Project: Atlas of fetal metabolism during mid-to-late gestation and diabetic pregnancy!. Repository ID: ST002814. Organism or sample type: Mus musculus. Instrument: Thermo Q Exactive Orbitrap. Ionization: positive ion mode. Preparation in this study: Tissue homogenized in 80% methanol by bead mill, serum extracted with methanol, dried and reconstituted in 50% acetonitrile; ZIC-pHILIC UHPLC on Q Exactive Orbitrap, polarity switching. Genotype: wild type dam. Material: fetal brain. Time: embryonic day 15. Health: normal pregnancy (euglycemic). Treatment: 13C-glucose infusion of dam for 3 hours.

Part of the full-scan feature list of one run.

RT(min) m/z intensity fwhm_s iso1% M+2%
7.25 249.1552 1.1e5 33 - -
7.30 257.0906 2.1e5 18 - -
7.30 90.0324 1.5e5 27 - -
7.30 473.0839 1.2e5 15 - -
7.30 87.0557 1.1e5 21 - -
7.36 263.2576 2.0e5 12 - -
7.36 272.0904 1.9e5 21 - -
7.36 263.1910 1.9e5 12 - -
7.36 479.1383 1.8e5 18 - -
7.36 263.0985 1.4e5 15 - -
7.36 344.1665 1.3e5 33 - -
7.41 522.1189 1.8e5 24 - -
7.41 73.7900 1.0e5 18 - -
7.41 115.0500 9.4e4 21 - -
7.46 123.0554 2.1e5 24 - -
7.46 101.0712 1.4e5 27 - -
7.50 84.0447 1.7e5 21 - -
7.50 129.0658 1.6e5 21 - -
7.50 189.1228 1.2e5 12 - -
7.56 473.1184 2.1e5 18 - -
7.56 295.1512 1.3e5 12 - -
7.61 160.1078 2.2e5 15 - -
7.61 358.1632 1.9e5 15 - -
7.65 531.1351 1.9e5 9 - -
7.65 273.0742 1.1e5 15 - -
7.65 309.1283 1.1e5 21 - -
7.70 309.0868 1.9e5 15 - -
7.70 331.0685 1.3e5 18 - -
7.70 192.0771 9.1e4 12 - -
7.70 161.1280 7.1e4 18 - -
7.75 148.1240 2.2e5 21 - -
7.75 148.1075 2.2e5 30 - -
7.75 104.0742 1.7e5 27 - -
7.75 98.9833 1.5e5 12 - -
7.75 361.1817 1.4e5 18 - -
7.75 148.0659 1.2e5 27 - -
7.75 149.1113 7.8e4 24 - -
7.75 105.1024 7.3e4 24 - -
7.75 238.0444 6.9e4 15 - -
7.80 339.1417 2.1e5 30 - -
7.80 353.1076 1.2e5 27 - -
7.80 104.0857 1.1e5 12 - -
7.80 175.0711 6.9e4 33 - -
7.80 150.0466 6.5e4 30 - -
7.80 89.0705 6.1e4 24 - -
7.85 287.1359 2.0e5 21 - -
7.85 86.0960 1.6e5 12 - -
7.85 150.0179 1.4e5 18 - -
7.85 149.0151 1.3e5 18 - -
7.85 105.0456 1.1e5 15 - -
7.85 191.1638 8.3e4 169 - -
7.85 149.0435 7.9e4 30 - -
7.85 354.1111 7.6e4 21 - -
7.85 98.9815 7.0e4 21 - -
7.85 86.0515 5.1e4 27 - -
7.90 339.1071 1.5e5 21 - -
7.90 156.0416 1.3e5 24 - -
7.90 104.0620 1.3e5 21 - -
7.90 578.2248 1.2e5 12 - -
7.90 103.0585 1.1e5 21 - -
7.90 469.6598 8.1e4 15 - -
7.90 355.1138 8.0e4 21 - -
7.90 105.0861 7.2e4 15 - -
7.90 85.0481 7.2e4 33 - -
7.90 135.0662 5.5e4 30 - -
7.90 125.0710 5.3e4 153 - -
7.95 297.5877 1.9e5 18 - -
7.95 367.3211 1.8e5 18 - -
7.95 149.0572 1.4e5 27 - -
7.95 80.9733 1.3e5 18 - -
7.95 367.0557 1.1e5 27 - -
7.95 150.1152 9.5e4 24 - -
7.95 91.7837 7.7e4 21 - -
7.95 420.3178 7.6e4 80 - -
7.95 151.0638 7.6e4 30 - -
7.95 104.1064 6.7e4 24 - -
7.95 71.0728 6.6e4 12 - -
7.95 425.0425 6.1e4 21 - -
8.00 149.0600 8.5e4 24 - -
8.05 582.2095 1.4e5 12 - -
8.05 184.1161 1.1e5 30 - -
8.05 263.0490 1.0e5 40 - -
8.05 88.0762 7.4e4 163 - -
8.11 222.0287 1.7e5 33 - -
8.11 336.1393 1.3e5 21 - -
8.11 116.0343 1.2e5 22 - -
8.11 88.0397 1.1e5 22 - -
8.11 428.1778 1.0e5 15 - -
8.11 164.0913 9.8e4 25 - -
8.11 301.1263 9.6e4 12 - -
8.11 176.1175 8.9e4 22 - -
8.11 384.1136 6.7e4 19 - -
8.11 485.1281 5.3e4 18 - -
8.15 279.1180 1.1e5 22 - -
8.15 102.1280 8.5e4 22 - -
8.21 198.0367 2.2e5 25 - -
8.21 246.0789 1.3e5 37 - -
8.21 263.0538 1.2e5 52 - -
8.21 124.0869 9.6e4 227 - -
8.21 306.0921 8.9e4 34 - -
8.21 134.0032 6.2e4 12 - -
8.21 298.0960 6.1e4 22 - -
8.21 176.0772 5.9e4 9 - -
8.21 113.0711 5.3e4 22 - -
8.21 176.0813 4.7e4 22 - -
8.21 176.1152 4.5e4 19 - -
8.21 329.1484 4.4e4 13 - -
8.21 134.0282 4.2e4 15 - -
8.21 106.0864 3.5e4 194 - -
8.21 309.1283 3.2e4 13 - -
8.26 378.0688 1.7e5 19 - -
8.26 195.0027 1.6e5 16 - -
8.26 511.0952 1.4e5 19 - -
8.26 302.0627 1.1e5 22 - -
8.26 560.0776 7.2e4 19 - -
8.26 214.0105 4.0e4 13 - -
8.26 271.1031 3.7e4 13 - -
8.26 275.0518 3.7e4 16 - -
8.26 248.0524 3.6e4 13 - -
8.26 309.0677 3.0e4 13 - -
8.26 345.1406 2.9e4 22 - -
8.26 111.0554 2.6e4 160 - -
8.26 115.0697 1.8e4 25 - -
8.31 190.1071 2.1e5 375 - -
8.31 190.0470 2.1e5 19 - -
8.31 356.0860 1.9e5 19 24 -
8.31 282.1176 1.7e5 19 - -
8.31 360.1492 8.7e4 49 - -
8.31 112.0507 8.4e4 19 - -
8.31 164.0552 8.4e4 22 - -
8.31 306.0576 7.2e4 16 - -
8.31 134.0810 5.9e4 28 - -
8.31 270.0997 5.2e4 19 - -
8.31 238.0917 4.7e4 22 - -
8.31 308.0638 4.0e4 13 - -
8.31 193.0574 3.9e4 16 - -
8.31 208.0272 3.5e4 16 - -
8.31 161.0918 3.5e4 16 - -
8.31 284.0521 3.4e4 16 - -
8.31 166.1072 3.2e4 111 - -
8.31 349.1168 2.4e4 47 - -
8.31 264.0388 2.3e4 13 - -
8.31 249.0631 2.1e4 16 - -
8.31 276.0833 1.7e4 16 - -
8.36 431.0714 1.5e5 19 - -
8.36 212.1750 1.5e5 41 - -
8.36 264.0469 9.5e4 52 - -
8.36 322.0363 8.7e4 25 - -
8.36 340.0268 8.6e4 25 - -
8.36 310.1123 4.4e4 22 - -
8.36 359.0958 3.9e4 13 - -
8.36 235.1170 3.6e4 591 - -
8.36 442.1843 3.5e4 16 - -
8.36 210.0605 2.4e4 19 - -
8.42 395.1082 1.9e5 19 13 -
8.42 205.0815 1.4e5 19 - -
8.42 234.0244 1.2e5 16 - -
8.42 630.0697 9.0e4 16 - -
8.42 260.0525 7.9e4 22 - -
8.42 172.0716 7.4e4 22 - -
8.42 508.1079 6.5e4 19 - -
8.42 384.0554 5.7e4 13 - -
8.42 212.0573 5.7e4 19 - -
8.42 347.0240 5.4e4 16 - -
8.42 264.0540 4.5e4 31 - -
8.42 332.1557 3.2e4 19 - -
8.42 216.0139 3.1e4 19 - -
8.42 300.0376 2.6e4 34 - -
8.47 423.0778 2.1e5 12 - -
8.47 819.1228 1.1e5 12 - -
8.47 290.0195 8.5e4 16 - -
8.47 536.0777 7.6e4 16 - -
8.47 159.1124 7.2e4 50 - -
8.47 614.1074 6.0e4 19 - -
8.47 213.0397 5.7e4 16 - -
8.47 248.0757 5.2e4 22 - -
8.47 138.0548 4.8e4 19 - -
8.47 328.0521 3.0e4 16 - -
8.47 280.1021 2.9e4 22 - -
8.47 347.1663 2.7e4 22 - -
8.47 185.0105 2.2e4 28 - -
8.47 319.1240 2.2e4 12 - -
8.47 317.0640 1.9e4 12 - -
8.47 332.1847 1.6e4 121 - -
8.47 247.0923 1.6e4 22 - -
8.52 639.0710 1.5e5 16 - -
8.52 611.0978 1.3e5 22 52 35
8.52 450.0174 1.0e5 19 - -
8.52 615.1526 1.0e5 19 28 -
8.52 855.0634 6.7e4 12 - -
8.52 255.0638 5.8e4 22 - -
8.52 628.1240 5.5e4 19 49 48
8.52 422.0349 4.2e4 19 - -
8.52 168.0288 3.7e4 16 - -
8.52 631.1333 3.5e4 16 - -
8.52 257.0414 3.2e4 13 - -
8.52 249.0792 2.5e4 16 - -
8.52 192.1023 2.4e4 28 - -
8.52 168.0652 2.2e4 34 - -
8.52 194.1384 1.9e4 88 - -
